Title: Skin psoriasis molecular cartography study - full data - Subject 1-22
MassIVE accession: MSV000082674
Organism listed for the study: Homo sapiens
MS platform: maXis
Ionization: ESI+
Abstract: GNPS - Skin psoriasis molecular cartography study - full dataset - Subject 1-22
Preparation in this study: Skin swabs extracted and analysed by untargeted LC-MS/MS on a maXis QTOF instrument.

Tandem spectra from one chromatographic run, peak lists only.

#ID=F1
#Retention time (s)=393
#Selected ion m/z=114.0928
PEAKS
79.5794:18
114.0898:100
//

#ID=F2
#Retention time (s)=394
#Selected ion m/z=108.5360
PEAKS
84.8842:36
87.0017:44
89.5060:70
90.9772:12
97.5109:32
98.5099:100
//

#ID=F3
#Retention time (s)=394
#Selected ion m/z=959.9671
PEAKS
217.0741:39
225.1049:51
253.0555:41
270.8946:47
309.1536:35
532.8353:39
559.3361:50
578.6781:58
616.9849:35
640.8188:42
688.6779:40
826.8812:42
861.1797:43
871.6891:38
882.7465:53
903.8986:41
908.7042:58
959.9694:100
//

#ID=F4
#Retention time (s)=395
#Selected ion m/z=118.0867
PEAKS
91.7391:7
100.0258:15
118.0863:100
//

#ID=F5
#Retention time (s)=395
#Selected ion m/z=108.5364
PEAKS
86.9998:100
98.0179:69
99.0183:16
//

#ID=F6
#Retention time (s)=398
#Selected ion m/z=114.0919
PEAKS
86.1011:25
114.0920:100
//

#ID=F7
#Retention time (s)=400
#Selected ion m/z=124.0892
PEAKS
101.1345:8
124.0860:100
//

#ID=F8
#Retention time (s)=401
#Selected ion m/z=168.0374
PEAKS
84.9616:100
125.0806:66
133.9639:35
144.0050:62
149.0266:50
151.0159:64
151.0990:53
//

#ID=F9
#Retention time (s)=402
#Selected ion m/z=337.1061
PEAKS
180.9513:28
221.1205:14
241.0643:19
245.0655:30
279.0107:9
279.0737:28
293.9046:22
319.2852:35
320.1134:19
335.2152:25
337.1083:100
//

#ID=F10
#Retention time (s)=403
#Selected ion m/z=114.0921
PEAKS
112.2730:21
114.0920:100
//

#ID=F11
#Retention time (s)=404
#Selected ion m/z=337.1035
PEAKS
84.9574:33
95.0841:23
135.0035:23
139.0455:30
210.0871:17
252.8816:21
254.1034:20
268.8568:30
281.9933:21
300.8355:23
321.2626:19
322.3253:27
335.1891:30
335.2510:18
337.1082:100
//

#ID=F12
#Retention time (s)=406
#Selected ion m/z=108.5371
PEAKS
95.0124:57
98.5140:100
99.5135:56
//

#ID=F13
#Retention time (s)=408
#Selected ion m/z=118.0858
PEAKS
98.2090:13
118.0873:100
//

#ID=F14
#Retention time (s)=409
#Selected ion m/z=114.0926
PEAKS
77.1213:2
114.0904:100
//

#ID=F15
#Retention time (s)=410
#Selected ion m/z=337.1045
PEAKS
128.1068:20
140.0719:21
151.1502:18
200.9426:14
221.8599:16
235.9127:17
239.1788:22
253.8058:16
265.1410:22
277.2102:13
292.8998:14
318.8943:19
319.2778:13
335.1967:13
337.1020:100
//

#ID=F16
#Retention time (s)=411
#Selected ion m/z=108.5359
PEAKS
96.0091:56
97.0090:40
97.5168:52
98.0102:46
98.5115:100
100.5077:58
//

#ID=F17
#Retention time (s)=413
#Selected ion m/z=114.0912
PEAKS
99.0263:23
114.0912:100
//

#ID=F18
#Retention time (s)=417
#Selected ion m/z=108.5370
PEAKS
85.5191:13
87.0017:18
89.5079:15
97.0324:19
97.3872:7
97.5145:36
98.5125:100
98.7811:14
//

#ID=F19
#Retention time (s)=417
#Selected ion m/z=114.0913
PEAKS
100.8467:34
114.0929:100
//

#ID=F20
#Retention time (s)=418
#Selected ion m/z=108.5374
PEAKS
96.0104:100
101.0824:31
103.0002:68
//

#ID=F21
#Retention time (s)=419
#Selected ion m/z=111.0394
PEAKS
79.0156:60
79.0977:40
87.0035:47
88.0210:55
96.0110:43
97.0279:100
99.0091:49
100.0298:56
109.0276:54
//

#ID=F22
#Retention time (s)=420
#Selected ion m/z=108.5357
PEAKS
87.0021:87
89.9674:100
96.0071:82
98.0101:16
//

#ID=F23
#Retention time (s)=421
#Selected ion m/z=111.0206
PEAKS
79.0165:50
87.0030:36
88.0040:55
88.0245:44
89.0008:47
94.9349:30
96.0118:82
97.0109:68
97.0291:100
98.0200:11
98.0672:7
99.0154:52
100.0318:54
//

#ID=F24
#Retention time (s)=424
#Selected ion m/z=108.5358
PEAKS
78.0001:89
87.0091:48
97.0285:75
98.0132:100
//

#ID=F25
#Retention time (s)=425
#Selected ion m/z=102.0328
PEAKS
79.0211:61
88.0238:100
91.0256:46
95.9663:26
97.0279:76
//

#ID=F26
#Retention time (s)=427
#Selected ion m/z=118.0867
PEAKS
91.0551:16
118.0870:100
//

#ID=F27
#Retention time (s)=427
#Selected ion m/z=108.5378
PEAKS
89.5062:35
90.5285:35
96.0093:32
97.5111:39
98.4754:8
98.5110:100
105.0156:49
106.5224:42
//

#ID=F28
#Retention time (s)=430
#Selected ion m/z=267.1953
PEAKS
81.0689:40
138.1024:47
203.0927:39
219.0881:45
221.1379:18
233.1573:51
234.1844:4
243.9429:37
249.1463:24
263.0829:40
267.1988:100
//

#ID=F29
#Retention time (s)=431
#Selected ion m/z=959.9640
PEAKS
230.2130:40
288.9188:39
321.8971:33
364.2054:40
375.0056:39
432.8453:38
455.0305:45
476.9144:47
526.6538:36
583.7439:40
611.6979:41
634.9896:40
641.2970:33
721.3118:45
729.4769:47
857.6830:33
896.8062:55
959.9581:100
//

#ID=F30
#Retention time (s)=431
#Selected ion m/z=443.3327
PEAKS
165.1109:22
190.0312:19
202.9510:5
273.7060:16
317.2984:4
318.9400:17
320.3759:3
323.8153:14
350.8357:17
359.0113:14
360.8367:13
379.1942:19
401.8993:15
424.8465:6
443.3371:100
//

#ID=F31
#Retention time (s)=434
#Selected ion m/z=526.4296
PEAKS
83.0842:13
113.1361:12
117.0861:11
133.0839:23
189.1333:18
236.7436:12
266.1678:16
273.1273:12
310.0070:15
327.2042:32
335.1817:13
385.2922:15
412.7357:12
478.8525:13
509.3985:47
510.4104:24
513.4976:14
526.4326:100
//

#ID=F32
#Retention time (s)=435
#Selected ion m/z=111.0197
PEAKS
88.0207:92
92.9445:73
99.0133:100
101.1003:25
108.0148:56
109.0254:82
//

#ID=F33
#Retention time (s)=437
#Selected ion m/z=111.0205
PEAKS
74.8786:100
88.0245:72
//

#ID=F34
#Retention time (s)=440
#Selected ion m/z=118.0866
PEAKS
109.0671:17
118.0864:100
//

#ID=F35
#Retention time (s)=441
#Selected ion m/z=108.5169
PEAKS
76.9973:100
86.0033:62
98.0141:94
//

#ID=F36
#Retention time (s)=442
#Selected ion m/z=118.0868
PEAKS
102.0100:21
118.0847:100
//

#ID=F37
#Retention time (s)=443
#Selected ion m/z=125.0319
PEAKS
124.0370:43
124.0855:100
124.1086:32
124.9560:35
125.0360:51
125.0806:36
//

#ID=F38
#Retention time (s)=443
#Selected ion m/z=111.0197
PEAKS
79.0164:33
88.0245:32
91.0265:30
96.0089:34
97.0280:100
98.0069:27
100.0206:33
100.0457:7
109.0176:32
//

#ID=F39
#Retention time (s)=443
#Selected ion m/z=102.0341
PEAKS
79.0147:41
88.0240:100
100.0318:39
//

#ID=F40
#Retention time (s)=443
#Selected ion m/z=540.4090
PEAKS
115.9681:33
182.0892:34
186.1272:39
197.1198:32
242.1949:34
257.2471:29
284.7977:30
316.8843:31
328.2029:29
364.1751:34
365.0064:35
366.0174:36
380.7792:33
389.2593:35
407.3217:29
465.3249:33
511.6525:35
540.4105:100
//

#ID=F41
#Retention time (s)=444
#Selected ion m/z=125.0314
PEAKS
123.9668:34
124.0862:99
125.0325:44
125.0811:100
//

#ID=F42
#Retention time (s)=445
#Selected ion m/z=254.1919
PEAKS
192.9224:41
196.1136:52
197.1897:12
203.1353:38
211.9499:37
233.0329:30
236.0775:36
236.8754:53
238.1621:45
239.1726:52
254.1919:100
//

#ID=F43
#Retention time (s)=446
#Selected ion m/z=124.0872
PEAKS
97.1030:24
105.9342:21
124.0864:100
//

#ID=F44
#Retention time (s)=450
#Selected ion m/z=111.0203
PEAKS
78.9988:78
88.0033:100
88.0208:31
88.0413:52
89.0196:22
89.0402:23
97.0325:81
98.9611:50
99.0162:88
109.0193:77
111.0169:49
//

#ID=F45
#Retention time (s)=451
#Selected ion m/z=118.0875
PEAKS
118.0854:100
//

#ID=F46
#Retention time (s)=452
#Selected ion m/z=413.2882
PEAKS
119.1125:90
125.0315:68
142.0693:100
228.8968:71
233.0813:17
276.9352:58
278.8939:78
286.9051:46
288.9222:72
332.3091:52
349.8273:32
375.2521:72
405.2580:41
//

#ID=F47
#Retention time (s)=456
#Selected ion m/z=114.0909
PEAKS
102.5064:24
114.0919:100
//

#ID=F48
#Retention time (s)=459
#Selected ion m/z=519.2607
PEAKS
200.9480:7
206.8723:10
210.9090:6
251.0544:9
257.0397:8
266.8363:7
268.2638:11
285.9024:10
433.9295:9
446.7273:7
456.3034:11
475.2877:8
479.1266:8
479.8971:13
503.2913:5
516.3621:8
517.3744:6
519.2590:100
//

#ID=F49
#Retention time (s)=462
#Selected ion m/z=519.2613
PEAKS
158.9646:21
198.9720:19
204.9868:17
226.9552:13
233.0269:14
233.0785:17
257.2058:16
276.8297:19
307.1125:17
319.8996:14
437.2659:18
451.2013:20
461.1877:14
497.1430:14
501.1091:18
510.2149:15
516.3718:19
519.2576:100
//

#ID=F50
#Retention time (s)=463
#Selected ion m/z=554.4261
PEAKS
99.1134:55
127.1478:46
177.1145:100
205.1007:99
235.0219:71
302.8009:67
327.2014:51
348.7354:52
397.7815:53
434.7545:48
449.7793:53
507.7571:62
509.3959:52
509.4339:66
528.4990:71
538.5042:64
550.1035:49
554.4236:64
//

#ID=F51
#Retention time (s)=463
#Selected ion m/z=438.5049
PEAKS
89.0590:37
90.9772:38
96.9209:24
226.9508:27
236.9182:25
247.1954:31
256.9381:23
304.8869:20
312.7717:11
312.8490:9
334.0766:27
389.0439:41
419.3373:27
421.3467:17
422.3593:29
423.2708:25
436.2978:18
438.5033:100
//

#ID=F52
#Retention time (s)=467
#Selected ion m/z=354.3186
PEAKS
75.0388:86
77.0043:79
80.9455:53
87.0258:59
103.0567:73
117.0754:57
129.0490:77
131.0917:59
224.0088:76
262.9089:71
284.8448:51
288.9224:55
295.2724:50
331.2267:48
331.3045:100
332.2876:50
349.3593:53
354.3151:72
//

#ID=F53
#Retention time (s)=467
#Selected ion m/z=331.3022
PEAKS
95.0124:79
100.0657:65
141.1113:69
149.0604:100
150.0596:74
159.1200:46
199.1964:79
207.2043:25
262.8476:76
271.8773:65
314.3064:28
327.0467:50
329.1893:65
329.2181:24
331.3043:69
//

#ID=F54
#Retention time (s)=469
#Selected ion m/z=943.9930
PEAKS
261.1165:27
343.2183:19
353.9145:20
405.8427:18
424.8590:18
458.6721:21
480.6861:16
513.8539:24
605.5677:19
674.7627:22
682.5413:21
768.8297:18
779.8602:20
874.6855:20
874.7384:31
928.6486:16
941.7191:17
943.9875:100
//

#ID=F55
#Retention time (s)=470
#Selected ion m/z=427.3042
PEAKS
107.9716:18
225.1469:7
226.9521:28
272.2807:8
284.1374:18
284.8382:17
313.7146:11
314.9129:12
352.0360:2
358.8496:12
389.1654:17
406.8767:16
425.1747:13
425.2362:21
425.2940:18
425.3264:19
427.3029:100
//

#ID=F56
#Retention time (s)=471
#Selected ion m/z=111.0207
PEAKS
86.9442:54
88.0021:64
97.0089:59
98.0081:70
109.0225:100
111.0189:55
//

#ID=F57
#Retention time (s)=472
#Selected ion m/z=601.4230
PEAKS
117.0892:44
161.1172:34
193.0824:34
215.1453:100
228.9720:32
229.0051:36
244.1602:52
273.1931:39
318.8264:40
360.2440:56
447.2907:44
522.7286:47
561.3462:35
563.3632:32
564.2364:38
581.4421:43
582.4622:41
598.4754:36
//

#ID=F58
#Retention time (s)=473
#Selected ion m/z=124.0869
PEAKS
84.0528:12
124.0873:100
//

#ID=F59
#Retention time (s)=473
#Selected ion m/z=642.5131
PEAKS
89.0627:36
95.0899:35
128.1494:23
133.0918:47
135.9800:26
223.1586:41
301.2220:23
371.8098:22
372.2277:34
430.9039:24
459.2769:24
491.9394:33
505.1622:22
625.4844:52
638.8329:26
639.3456:26
640.0596:26
642.5212:100
//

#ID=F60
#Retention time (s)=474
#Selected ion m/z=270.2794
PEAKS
106.8961:9
112.1363:11
141.0926:8
146.9517:14
174.1387:11
251.2346:7
270.2786:100
//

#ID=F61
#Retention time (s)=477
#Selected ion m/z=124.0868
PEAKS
77.9369:48
107.0563:36
124.0836:100
//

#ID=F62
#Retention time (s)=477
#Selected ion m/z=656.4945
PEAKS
107.9674:13
168.0332:13
175.0367:16
233.0268:11
269.2548:15
301.2185:13
316.9481:11
325.2515:12
339.1022:18
415.2519:16
421.2241:12
540.3554:14
620.9716:14
637.3666:18
640.4669:13
649.3926:18
654.5244:15
656.4888:100
//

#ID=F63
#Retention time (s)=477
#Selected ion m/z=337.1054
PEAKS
190.9037:52
207.0154:62
273.9890:70
289.8456:45
296.9451:37
315.2233:47
318.3050:27
328.0432:40
337.1056:100
//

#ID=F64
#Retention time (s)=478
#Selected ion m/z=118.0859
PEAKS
88.1048:10
113.8435:14
118.0868:100
//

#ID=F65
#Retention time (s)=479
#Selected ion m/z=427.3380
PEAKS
148.1880:2
184.8926:12
207.0298:7
242.9908:12
243.8562:8
251.8113:10
270.8884:10
311.8127:6
332.8533:11
338.8974:11
352.4279:4
368.3337:9
371.1510:8
423.2505:5
425.2813:9
425.3224:12
427.3396:100
//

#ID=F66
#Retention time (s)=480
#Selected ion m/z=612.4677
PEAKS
89.0609:31
115.0772:35
137.0602:28
184.8900:29
206.1412:32
216.9191:25
217.9099:32
234.9397:40
272.2053:33
327.1978:26
389.9149:34
419.7854:22
425.8679:31
436.8711:31
465.1624:33
511.4776:33
610.8876:25
612.4645:100
//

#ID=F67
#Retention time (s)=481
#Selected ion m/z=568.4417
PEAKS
89.0571:24
99.1153:21
120.9879:19
123.1161:32
213.2251:17
221.1289:22
234.1813:18
265.1343:18
283.1796:22
303.8636:22
367.2735:21
369.2840:24
433.4494:19
485.3739:26
509.9721:21
524.4117:20
537.0148:25
568.4388:100
//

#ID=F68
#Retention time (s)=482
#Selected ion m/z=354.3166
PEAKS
95.0162:35
113.0769:29
125.0426:35
153.0920:28
184.8871:20
230.1527:19
234.9028:33
249.8527:27
257.9778:31
286.9085:20
312.8523:29
313.2920:100
331.3060:85
331.6660:25
332.2222:42
332.3707:31
338.3411:30
349.3182:30
//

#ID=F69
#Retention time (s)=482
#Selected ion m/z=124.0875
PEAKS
123.0411:10
123.9623:17
124.0353:14
124.0531:7
124.0878:100
124.1572:3
//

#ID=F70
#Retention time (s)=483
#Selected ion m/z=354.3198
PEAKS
90.9771:41
96.0168:41
99.0658:33
121.0885:36
176.8746:38
210.9120:34
213.1409:31
216.9218:32
218.9144:38
226.9520:29
259.2053:28
311.2650:23
313.2885:58
329.8350:24
331.3018:100
332.3055:26
333.3131:21
354.3162:27
//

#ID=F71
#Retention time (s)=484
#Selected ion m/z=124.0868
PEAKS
101.5227:27
124.0865:100
//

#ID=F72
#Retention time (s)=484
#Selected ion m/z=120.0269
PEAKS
109.5119:60
115.9660:100
//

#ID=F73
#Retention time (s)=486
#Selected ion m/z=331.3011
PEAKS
95.9254:75
99.0580:41
149.0691:74
162.9012:55
169.1976:54
185.9836:84
190.0177:64
207.1299:62
213.1847:64
251.1808:54
264.8498:37
265.8860:75
266.7425:55
308.8779:50
309.8919:100
310.8481:82
313.2961:43
328.9045:68
//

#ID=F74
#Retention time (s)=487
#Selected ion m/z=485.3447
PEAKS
123.0743:26
181.2052:13
205.0096:37
241.1350:22
270.9636:44
278.7912:20
283.8192:23
320.1806:27
331.0242:17
349.1810:20
352.8086:18
360.7842:18
405.0623:12
422.8170:38
443.3185:33
481.8638:9
482.3003:38
485.3477:100
//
